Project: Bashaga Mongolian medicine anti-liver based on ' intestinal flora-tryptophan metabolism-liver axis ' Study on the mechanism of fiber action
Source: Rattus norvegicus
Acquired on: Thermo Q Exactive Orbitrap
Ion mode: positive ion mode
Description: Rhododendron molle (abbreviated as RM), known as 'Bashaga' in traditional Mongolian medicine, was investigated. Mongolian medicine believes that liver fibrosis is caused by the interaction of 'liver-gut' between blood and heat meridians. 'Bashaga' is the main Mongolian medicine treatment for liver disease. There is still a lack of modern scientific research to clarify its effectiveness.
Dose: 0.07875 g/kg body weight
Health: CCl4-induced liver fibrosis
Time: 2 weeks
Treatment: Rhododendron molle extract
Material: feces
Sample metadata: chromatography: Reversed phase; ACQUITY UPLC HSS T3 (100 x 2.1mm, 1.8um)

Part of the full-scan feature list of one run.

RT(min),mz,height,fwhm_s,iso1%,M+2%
11.58,497.3439,4.4e5,51,-,-
11.58,631.4540,4.3e5,13,-,-
11.58,121.1015,4.1e5,19,-,-
11.58,500.8414,3.5e5,9,-,-
11.58,285.2423,3.5e5,28,-,-
11.58,611.4281,3.3e5,32,-,-
11.58,549.3398,3.1e5,17,-,-
11.62,511.8337,1.9e6,6,36,-
11.62,613.4439,1.9e6,23,38,-
11.62,400.3785,1.1e6,8,-,-
11.62,451.3032,8.0e5,32,-,-
11.62,245.2261,7.0e5,19,-,-
11.62,705.4542,5.4e5,8,-,-
11.62,604.5272,5.2e5,11,-,-
11.62,119.0859,4.9e5,21,-,-
11.62,481.3135,4.5e5,21,-,-
11.62,228.1961,4.5e5,21,-,-
11.62,226.1801,3.8e5,24,-,-
11.62,554.4113,3.5e5,34,-,-
11.62,417.3362,3.4e5,34,-,-
11.62,499.3404,3.2e5,11,-,-
11.62,173.1326,2.3e5,15,-,-
11.62,497.3237,2.2e5,15,-,-
11.66,491.3344,1.7e6,13,-,-
11.66,110.5221,1.1e6,13,-,-
11.66,437.2875,4.9e5,30,-,-
11.66,463.3402,4.9e5,64,-,-
11.66,561.3969,4.0e5,34,-,-
11.66,663.4803,3.8e5,24,-,-
11.66,311.2579,3.5e5,32,-,-
11.66,272.2583,2.7e5,71,-,-
11.66,589.4819,2.4e5,13,-,-
11.69,362.3052,2.0e6,6,-,-
11.69,200.2277,1.7e6,81,-,-
11.69,983.7158,1.2e6,26,66,-
11.69,556.5301,1.2e6,15,41,-
11.69,555.3984,1.1e6,6,-,-
11.69,395.2204,7.3e5,17,-,-
11.69,978.7610,6.8e5,26,57,-
11.69,579.4956,6.2e5,30,-,-
11.69,573.4503,3.4e5,30,-,-
11.69,618.5661,3.4e5,45,-,-
11.69,403.7478,3.3e5,36,-,-
11.69,926.2679,3.2e5,30,-,-
11.69,465.1657,2.9e5,13,-,-
11.69,121.0399,2.7e5,21,-,-
11.73,780.5458,2.1e6,9,37,-
11.73,647.4852,1.1e6,28,-,-
11.73,354.3365,9.2e5,9,-,-
11.76,741.4755,2.5e6,9,41,-
11.76,714.5348,1.2e6,6,-,-
11.76,736.5202,1.1e6,9,-,-
11.80,378.3365,2.6e6,8,-,-
11.80,960.6817,1.6e6,8,-,-
11.80,697.4494,1.4e6,11,-,-
11.80,661.4646,1.2e6,17,44,-
11.80,384.3469,1.0e6,19,-,-
11.80,492.3381,5.8e5,28,-,-
11.80,737.4440,5.6e5,19,-,-
11.80,575.3546,4.5e5,13,-,-
11.80,605.3140,2.6e5,26,-,-
11.80,464.4463,2.6e5,17,-,-
11.83,245.1899,2.6e6,6,-,-
11.83,413.3413,2.5e6,8,-,-
11.83,916.6562,2.5e6,8,42,-
11.83,877.5856,2.0e6,6,-,-
11.83,523.3602,1.5e6,11,34,-
11.83,219.1743,1.5e6,13,-,-
11.83,921.6112,1.4e6,13,-,-
11.83,313.2524,1.1e6,8,-,-
11.83,479.3342,1.0e6,47,36,-
11.83,419.3518,9.9e5,8,-,-
11.83,440.3258,8.6e5,11,-,-
11.83,259.2055,8.5e5,13,-,-
11.83,587.4105,8.4e5,13,57,-
11.83,495.3289,6.6e5,34,-,-
11.83,691.5131,6.5e5,30,-,-
11.83,607.4915,6.0e5,8,-,-
11.83,422.3611,5.7e5,19,-,-
11.83,689.4952,5.6e5,17,-,-
11.83,679.5468,5.5e5,24,-,-
11.83,593.3658,5.5e5,26,-,-
11.83,573.4125,4.1e5,30,-,-
11.83,175.0154,4.1e5,11,-,-
11.83,924.2691,3.9e5,23,-,-
11.83,547.3987,3.0e5,15,-,-
11.83,563.4287,2.7e5,13,-,-
11.87,833.5587,1.8e6,6,-,-
11.87,469.3289,1.8e6,11,38,-
11.87,479.3498,1.8e6,11,39,-
11.87,380.2092,8.4e5,15,-,-
11.87,719.4712,6.7e5,11,-,-
11.87,455.3139,4.5e5,26,-,-
11.87,454.3220,4.4e5,28,-,-
11.87,131.1651,4.3e5,98,-,-
11.87,560.5016,4.1e5,15,-,-
11.87,287.2693,2.5e5,38,-,-
11.90,784.5768,2.4e6,11,45,-
11.90,789.5325,1.4e6,11,54,-
11.90,455.3342,1.1e6,11,-,-
